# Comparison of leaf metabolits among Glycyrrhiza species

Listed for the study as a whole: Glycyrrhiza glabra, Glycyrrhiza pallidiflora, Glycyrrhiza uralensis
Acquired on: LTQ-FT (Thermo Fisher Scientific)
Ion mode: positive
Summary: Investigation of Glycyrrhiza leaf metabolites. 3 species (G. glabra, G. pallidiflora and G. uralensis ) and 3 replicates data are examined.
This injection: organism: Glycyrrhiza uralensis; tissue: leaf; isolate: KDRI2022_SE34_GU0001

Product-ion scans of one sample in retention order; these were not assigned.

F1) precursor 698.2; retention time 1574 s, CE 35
peak_list = [(287.1,100),(288.1,40),(329.1,7),(330.2,4),(353.1,1),(431.1,2),(432.2,1),(449.1,47),(450.1,29),(517.1,5),(518.0,4),(535.0,12),(536.1,9),(680.2,2)]

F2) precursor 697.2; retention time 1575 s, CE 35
peak_list = [(287.1,100),(311.2,1),(329.1,6),(353.1,1),(395.2,1),(431.1,1),(449.1,47),(517.1,5),(535.1,13),(679.2,2)]

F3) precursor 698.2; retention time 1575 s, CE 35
peak_list = [(287.1,100),(288.1,42),(329.1,7),(330.1,4),(431.1,1),(432.2,1),(449.1,43),(450.0,30),(517.1,4),(518.1,4),(535.0,14),(536.1,9),(679.2,2),(680.2,2)]

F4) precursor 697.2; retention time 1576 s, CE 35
peak_list = [(287.1,100),(311.2,1),(329.2,7),(353.1,1),(395.2,2),(431.1,1),(449.1,49),(499.2,1),(517.1,6),(535.0,15),(559.1,2),(661.1,1),(679.1,3)]

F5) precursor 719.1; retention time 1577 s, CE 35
peak_list = [(271.2,2),(309.1,5),(471.1,11),(513.1,73),(557.1,100),(633.1,39),(657.2,2),(675.1,26),(701.1,13)]

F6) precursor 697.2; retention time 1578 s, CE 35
peak_list = [(287.1,100),(329.2,7),(353.1,1),(395.1,2),(431.2,1),(449.1,47),(491.1,2),(499.2,1),(517.1,6),(535.0,13),(559.1,4),(643.1,2),(661.1,3),(679.1,7)]

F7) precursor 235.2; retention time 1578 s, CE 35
peak_list = [(86.1,100)]

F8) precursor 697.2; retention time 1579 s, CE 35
peak_list = [(287.1,100),(329.1,7),(395.2,2),(449.1,52),(473.1,2),(491.1,3),(517.1,5),(535.0,14),(539.2,3),(559.1,9),(577.2,2),(643.0,4),(661.1,8),(679.1,17)]

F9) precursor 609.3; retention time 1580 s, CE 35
peak_list = [(174.1,2),(195.1,14),(236.2,7),(336.2,2),(365.3,13),(368.3,11),(380.2,2),(397.2,100),(413.3,3),(434.2,2),(436.2,13),(448.2,99),(577.3,25),(591.3,2)]

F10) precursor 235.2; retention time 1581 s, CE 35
peak_list = [(86.1,100)]

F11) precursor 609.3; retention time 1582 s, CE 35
peak_list = [(174.1,2),(195.1,15),(236.2,7),(336.3,2),(365.2,13),(366.2,2),(368.2,11),(397.3,100),(434.3,3),(436.2,12),(448.2,98),(577.3,23),(591.3,3),(592.3,2)]

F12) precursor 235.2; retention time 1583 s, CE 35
peak_list = [(86.1,100)]

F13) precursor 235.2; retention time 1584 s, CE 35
peak_list = [(86.1,100)]

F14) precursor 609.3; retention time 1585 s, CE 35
peak_list = [(174.1,2),(195.1,15),(224.2,3),(236.2,7),(336.2,2),(365.3,12),(368.3,10),(397.3,98),(434.2,3),(436.2,12),(448.2,100),(577.3,22),(591.3,3),(592.3,2)]

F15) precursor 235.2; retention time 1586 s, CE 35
peak_list = [(86.1,100)]

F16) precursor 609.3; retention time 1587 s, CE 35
peak_list = [(174.1,2),(195.2,12),(224.2,2),(236.2,7),(336.2,2),(365.2,12),(368.2,10),(397.2,99),(434.3,3),(436.1,13),(448.2,100),(577.3,24),(591.3,3),(592.2,4)]

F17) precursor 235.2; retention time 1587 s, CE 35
peak_list = [(86.1,100)]

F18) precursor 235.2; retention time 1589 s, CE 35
peak_list = [(86.1,100)]

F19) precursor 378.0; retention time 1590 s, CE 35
peak_list = [(310.0,100)]

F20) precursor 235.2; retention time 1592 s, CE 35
peak_list = [(86.1,100)]

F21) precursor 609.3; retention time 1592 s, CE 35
peak_list = [(174.2,2),(195.2,13),(224.2,2),(236.2,8),(348.3,2),(365.2,12),(368.3,11),(397.2,99),(434.3,3),(436.2,13),(448.2,100),(577.3,26),(591.3,2),(592.3,2)]

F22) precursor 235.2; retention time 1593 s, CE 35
peak_list = [(86.1,100)]

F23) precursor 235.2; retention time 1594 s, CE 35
peak_list = [(86.1,100)]

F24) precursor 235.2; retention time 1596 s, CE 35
peak_list = [(86.1,100)]

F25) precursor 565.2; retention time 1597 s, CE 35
peak_list = [(409.1,3),(427.1,40),(445.1,2),(457.2,1),(475.2,5),(481.2,5),(499.1,7),(511.1,29),(529.1,64),(547.1,100)]

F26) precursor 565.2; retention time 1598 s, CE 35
peak_list = [(409.1,4),(427.2,39),(445.1,2),(457.2,1),(475.2,4),(481.1,4),(499.1,7),(511.1,29),(529.1,66),(547.1,100)]

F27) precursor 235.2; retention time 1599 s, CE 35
peak_list = [(86.1,100)]

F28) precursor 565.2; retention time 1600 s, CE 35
peak_list = [(409.2,3),(427.2,41),(445.1,2),(457.1,2),(475.1,5),(481.2,5),(499.2,8),(511.1,32),(529.2,65),(547.1,100)]

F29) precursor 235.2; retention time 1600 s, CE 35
peak_list = [(86.1,100)]

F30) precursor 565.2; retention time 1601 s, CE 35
peak_list = [(409.1,4),(427.1,42),(445.1,3),(457.2,2),(475.1,5),(481.2,5),(499.2,7),(511.1,32),(529.1,66),(547.1,100)]

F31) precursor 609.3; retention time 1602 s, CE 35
peak_list = [(174.2,2),(195.1,14),(224.2,2),(236.2,8),(348.3,2),(365.3,14),(368.3,10),(397.2,96),(434.2,3),(436.2,13),(448.2,100),(577.3,27),(591.2,2),(592.3,3)]

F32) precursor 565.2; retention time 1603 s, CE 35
peak_list = [(409.2,4),(427.1,40),(445.1,2),(457.2,1),(475.2,5),(481.1,4),(499.2,8),(511.1,30),(529.1,67),(547.1,100)]

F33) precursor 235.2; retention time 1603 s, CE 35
peak_list = [(86.1,100)]

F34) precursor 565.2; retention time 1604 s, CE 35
peak_list = [(409.2,4),(427.2,41),(445.0,2),(457.1,1),(475.2,5),(481.2,6),(499.1,8),(511.1,30),(529.1,67),(547.1,100)]

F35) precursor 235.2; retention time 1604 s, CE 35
peak_list = [(86.1,100)]

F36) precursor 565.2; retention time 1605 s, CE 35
peak_list = [(409.1,4),(427.1,39),(445.1,2),(457.2,2),(475.2,5),(481.2,5),(499.2,8),(511.1,30),(529.1,68),(547.1,100)]

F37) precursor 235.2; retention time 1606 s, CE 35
peak_list = [(86.1,100)]

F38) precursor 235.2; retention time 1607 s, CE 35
peak_list = [(86.1,100)]

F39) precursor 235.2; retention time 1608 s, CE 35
peak_list = [(86.1,100)]

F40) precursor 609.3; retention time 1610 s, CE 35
peak_list = [(174.1,3),(195.1,14),(224.2,3),(236.2,8),(365.2,12),(368.2,11),(397.2,99),(413.3,2),(434.3,3),(436.2,14),(448.2,100),(577.3,26),(591.2,4),(592.4,2)]

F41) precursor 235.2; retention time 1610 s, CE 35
peak_list = [(86.1,100)]

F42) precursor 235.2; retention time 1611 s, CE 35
peak_list = [(86.1,100)]

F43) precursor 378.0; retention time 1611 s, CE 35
peak_list = [(310.0,100)]

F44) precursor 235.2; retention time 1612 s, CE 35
peak_list = [(86.1,100)]

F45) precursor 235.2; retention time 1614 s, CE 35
peak_list = [(86.1,100)]

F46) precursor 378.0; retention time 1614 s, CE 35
peak_list = [(309.9,100)]

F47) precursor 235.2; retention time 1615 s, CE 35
peak_list = [(86.1,100)]

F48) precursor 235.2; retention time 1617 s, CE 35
peak_list = [(86.1,100)]

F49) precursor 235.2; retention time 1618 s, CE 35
peak_list = [(86.1,100)]

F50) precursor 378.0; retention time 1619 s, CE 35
peak_list = [(310.0,100)]

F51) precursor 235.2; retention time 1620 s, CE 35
peak_list = [(86.1,100)]

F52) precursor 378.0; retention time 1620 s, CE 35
peak_list = [(310.0,100)]

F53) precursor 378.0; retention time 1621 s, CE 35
peak_list = [(310.0,100)]

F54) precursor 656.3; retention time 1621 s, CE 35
peak_list = [(259.1,11),(315.2,100),(325.2,2),(339.1,1),(381.2,3),(403.1,3),(423.2,2),(441.2,5),(459.2,6),(477.1,19),(566.4,4),(570.6,1),(624.8,1),(638.5,1)]

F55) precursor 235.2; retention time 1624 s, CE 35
peak_list = [(86.1,100)]

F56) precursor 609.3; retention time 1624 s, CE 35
peak_list = [(174.2,3),(195.2,14),(224.1,3),(236.1,8),(336.3,2),(365.3,13),(368.3,12),(397.2,98),(434.2,3),(436.1,12),(448.2,100),(577.3,27),(591.3,3),(592.2,3)]

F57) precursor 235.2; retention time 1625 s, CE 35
peak_list = [(86.1,100)]

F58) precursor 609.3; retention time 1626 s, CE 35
peak_list = [(174.1,2),(195.0,14),(224.3,2),(236.3,7),(348.3,2),(365.2,13),(368.2,10),(397.3,98),(413.3,2),(434.3,3),(436.3,14),(448.2,100),(577.3,28),(592.3,3)]

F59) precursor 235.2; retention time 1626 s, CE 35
peak_list = [(86.1,100)]

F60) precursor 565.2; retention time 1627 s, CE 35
peak_list = [(409.1,6),(427.1,32),(445.1,8),(457.2,6),(469.2,4),(475.2,4),(481.1,10),(493.3,1),(499.1,23),(511.1,31),(529.1,54),(547.1,100)]
